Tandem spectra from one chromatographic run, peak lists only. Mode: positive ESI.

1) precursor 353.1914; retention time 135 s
84.047;18|84.082;92|85.031;5|85.085;10|86.098;42|88.040;14|91.056;100|102.057;15|107.052;10|110.072;8|119.051;27|120.080;8|127.034;8|129.102;21|130.105;5|135.060;5|136.078;60|137.078;9

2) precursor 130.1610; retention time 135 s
84.042;8|84.085;10|88.954;11|90.055;16|90.860;6|90.946;10|95.050;14|99.005;7|101.060;10|108.960;18|116.059;8|128.062;7|130.161;100

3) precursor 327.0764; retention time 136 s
81.046;8|84.081;10|93.069;6|105.071;6|106.055;15|108.070;20|110.071;5|127.036;7|134.050;100|135.053;13|147.083;6|149.072;7|158.073;5|159.053;9|175.074;29|230.096;6|232.100;7|247.120;86

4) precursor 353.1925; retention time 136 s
80.050;15|81.035;12|84.046;47|84.083;84|86.100;15|91.056;100|102.057;19|107.051;22|107.066;11|108.046;16|110.076;21|116.051;11|119.050;30|125.018;11|126.024;13|129.103;30|136.077;35|145.068;14

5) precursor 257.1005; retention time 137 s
81.073;4|84.049;5|85.031;12|86.097;5|87.008;4|92.052;4|96.053;4|98.983;5|122.104;5|127.033;7|129.008;5|138.058;10|152.072;4|174.129;6|176.106;4|196.070;4|197.111;4|257.101;100

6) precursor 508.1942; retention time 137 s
76.023;32|79.055;22|83.060;29|84.046;100|84.082;71|86.097;55|97.064;22|109.066;27|110.072;40|120.082;39|121.067;21|129.103;24|130.052;43|136.076;23|162.022;26|184.074;43|185.099;27|234.026;24

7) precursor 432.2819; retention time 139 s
81.036;38|84.084;97|86.098;100|89.061;42|94.067;32|95.051;24|95.087;20|98.984;22|104.109;27|110.071;53|120.082;32|125.000;32|126.024;61|127.035;47|129.103;31|184.074;31|184.095;17|197.073;23

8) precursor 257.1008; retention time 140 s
82.066;35|84.077;26|85.031;64|95.063;36|107.057;26|107.067;29|121.091;44|127.037;49|127.057;26|128.063;24|136.090;100|150.058;24|166.054;33|167.066;25|176.982;23|182.106;40|238.160;44|239.160;47

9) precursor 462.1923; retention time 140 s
76.023;100|81.072;19|84.047;100|86.098;59|86.992;17|110.073;18|116.019;39|125.001;23|125.031;38|130.052;31|136.062;22|139.113;19|162.024;38|162.079;44|177.035;21|179.049;35|184.075;35|252.073;31

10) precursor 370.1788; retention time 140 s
84.046;9|93.073;8|95.062;11|99.016;9|105.047;8|111.057;9|125.018;22|126.026;30|127.033;100|128.036;7|143.030;16|148.080;8|185.099;25|223.124;9|265.136;19|266.145;7|267.119;50|326.195;24

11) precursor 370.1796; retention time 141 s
79.056;9|83.052;7|95.056;8|95.088;9|99.013;6|125.016;15|126.025;17|127.033;100|128.032;10|152.040;6|173.061;8|184.093;8|185.100;19|223.126;7|265.139;14|267.118;40|326.189;19|370.182;9

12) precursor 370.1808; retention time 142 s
83.052;9|83.085;10|91.058;11|95.088;11|99.017;11|100.023;9|113.020;8|115.037;10|125.021;18|126.026;29|127.034;100|173.063;9|185.100;22|265.136;27|267.119;43|283.113;13|326.192;31|327.197;9

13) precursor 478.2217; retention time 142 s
76.024;8|84.046;58|84.082;26|86.098;100|91.056;12|93.072;20|95.088;9|104.110;52|107.085;9|110.074;17|125.001;63|125.070;8|127.033;8|129.104;15|130.052;10|165.078;9|184.074;98|478.228;8

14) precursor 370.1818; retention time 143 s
79.057;7|81.036;7|81.071;6|92.061;7|93.070;10|99.016;7|100.024;7|115.061;6|125.017;8|126.024;19|127.035;100|152.040;6|153.048;7|185.100;19|186.106;7|223.127;12|267.118;14|326.190;15

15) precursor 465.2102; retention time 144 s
76.024;84|79.056;38|83.051;24|84.046;100|85.042;28|93.072;23|116.019;34|130.051;23|136.064;25|139.115;59|148.066;26|162.024;25|162.081;36|179.054;27|184.078;63|192.054;25|252.072;40|308.093;27

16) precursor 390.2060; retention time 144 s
79.056;13|81.037;20|83.086;16|86.098;78|91.057;21|98.986;41|104.108;63|119.090;14|125.002;43|126.026;34|127.035;75|128.035;13|151.038;16|153.049;25|173.064;13|184.075;100|185.100;13|267.113;24

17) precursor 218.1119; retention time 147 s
83.050;90|84.080;7|89.025;7|99.046;12|101.061;36|111.045;66|113.061;9|127.079;35|128.057;7|129.054;19|130.058;6|145.066;7|155.072;100|156.075;25|173.084;48|189.074;7|199.100;9|202.057;7

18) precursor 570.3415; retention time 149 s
81.071;4|83.085;5|84.045;7|86.098;78|87.098;5|91.056;4|104.108;31|105.111;4|123.043;5|125.001;40|130.062;4|145.067;4|184.076;100|185.088;5|281.183;4|294.100;4|412.209;5|570.333;8

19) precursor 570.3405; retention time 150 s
79.055;4|84.046;5|86.097;62|104.109;26|105.113;5|110.099;5|120.081;6|125.002;45|129.104;7|133.069;5|161.131;4|184.075;100|186.125;4|229.143;6|232.111;6|412.212;6|552.328;4|570.344;12

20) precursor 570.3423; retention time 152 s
76.024;15|85.043;7|86.097;65|97.029;7|104.108;37|107.087;6|119.046;5|125.003;19|130.067;6|150.054;6|166.063;10|170.073;6|184.076;100|185.057;5|193.048;7|308.096;8|452.251;7|568.330;10

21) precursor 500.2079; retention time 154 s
76.024;59|76.041;58|79.058;30|81.059;45|84.047;53|85.041;78|91.054;42|105.072;45|130.052;48|133.103;100|147.120;24|155.019;20|177.035;30|268.138;24|306.080;20|356.150;24|371.164;21|500.215;25

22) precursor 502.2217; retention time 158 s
76.024;39|79.057;88|81.072;17|84.047;100|85.041;66|86.096;16|88.023;17|95.088;21|113.036;43|117.072;18|130.052;73|131.045;26|135.119;16|145.064;19|177.035;95|184.074;36|185.036;18|502.222;52

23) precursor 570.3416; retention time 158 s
79.056;4|86.099;25|87.099;5|88.107;4|91.055;6|95.051;6|97.064;4|98.985;11|104.110;19|105.071;6|125.003;34|131.087;4|161.135;4|170.105;4|175.115;6|184.075;100|412.213;4|552.325;5

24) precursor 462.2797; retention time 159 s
86.095;10|105.070;10|111.026;12|117.071;12|117.107;10|126.026;86|127.033;53|145.105;9|170.075;41|172.073;17|185.100;100|192.087;9|229.087;9|231.095;11|235.104;9|235.189;9|252.068;18|267.043;8

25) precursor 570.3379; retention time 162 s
79.057;16|84.049;5|86.098;58|93.072;9|95.050;7|95.086;8|98.986;7|104.107;24|125.002;37|126.006;5|129.069;13|129.106;6|133.069;6|143.014;6|184.075;100|185.079;10|185.101;6|570.341;6

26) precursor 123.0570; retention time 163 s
78.035;19|80.051;94|80.112;2|95.051;5|96.048;16|123.057;100

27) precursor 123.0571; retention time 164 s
78.035;23|78.089;6|80.051;76|87.049;4|96.046;12|110.060;3|123.057;100

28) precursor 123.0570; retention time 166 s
78.037;7|80.052;100|95.061;4|96.047;18|106.031;8|123.057;95

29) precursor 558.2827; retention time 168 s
79.056;32|81.072;19|86.100;58|91.056;49|98.987;55|104.109;69|105.074;31|117.073;25|119.088;23|125.001;59|128.062;21|129.070;25|141.069;19|155.086;18|184.075;100|540.274;34|555.345;17|556.368;19

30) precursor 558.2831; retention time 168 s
79.056;19|81.072;18|86.098;81|91.055;20|93.072;27|94.074;18|98.985;34|104.108;77|105.048;14|105.072;30|117.070;19|121.067;25|125.001;63|129.071;22|141.070;22|143.015;19|155.092;16|184.076;100

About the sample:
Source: Mus musculus
Acquired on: maXis
Material: heart tissue
Health: uninfected control
Project: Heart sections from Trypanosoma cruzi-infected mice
